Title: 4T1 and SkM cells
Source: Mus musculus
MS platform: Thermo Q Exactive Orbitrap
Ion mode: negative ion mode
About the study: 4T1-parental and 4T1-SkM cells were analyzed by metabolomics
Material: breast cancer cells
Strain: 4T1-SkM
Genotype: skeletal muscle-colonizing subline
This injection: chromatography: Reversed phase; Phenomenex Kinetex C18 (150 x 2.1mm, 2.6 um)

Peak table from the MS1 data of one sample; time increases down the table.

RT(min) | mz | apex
0.72 | 157.122 | 4.3e4
0.72 | 780.869 | 4.3e4
0.72 | 813.883 | 4.3e4
0.72 | 719.890 | 4.2e4
0.72 | 540.892 | 4.2e4
0.72 | 716.840 | 3.9e4
0.72 | 752.822 | 3.7e4
0.72 | 718.911 | 3.6e4
0.72 | 732.382 | 3.3e4
0.72 | 292.966 | 3.3e4
0.72 | 266.933 | 3.3e4
0.72 | 424.928 | 3.1e4
0.72 | 896.830 | 3.0e4
0.72 | 828.844 | 2.9e4
0.72 | 869.844 | 2.9e4
0.72 | 830.837 | 2.9e4
0.72 | 789.837 | 2.5e4
0.72 | 428.940 | 8.5e4
0.72 | 711.902 | 8.1e4
0.72 | 799.868 | 8.0e4
0.72 | 700.889 | 7.9e4
0.72 | 840.870 | 7.5e4
0.72 | 867.855 | 6.8e4
0.72 | 833.862 | 6.6e4
0.72 | 712.882 | 6.3e4
0.72 | 814.862 | 6.2e4
0.72 | 768.878 | 6.1e4
0.72 | 745.897 | 5.7e4
0.72 | 779.890 | 5.4e4
0.72 | 678.888 | 5.3e4
0.72 | 760.859 | 5.3e4
0.72 | 908.858 | 5.1e4
0.72 | 888.879 | 5.0e4
0.72 | 881.871 | 4.9e4
0.72 | 699.880 | 4.8e4
0.72 | 91.029 | 4.5e4
0.72 | 901.851 | 4.2e4
0.72 | 595.905 | 4.2e4
0.72 | 600.898 | 4.0e4
0.72 | 644.896 | 4.0e4
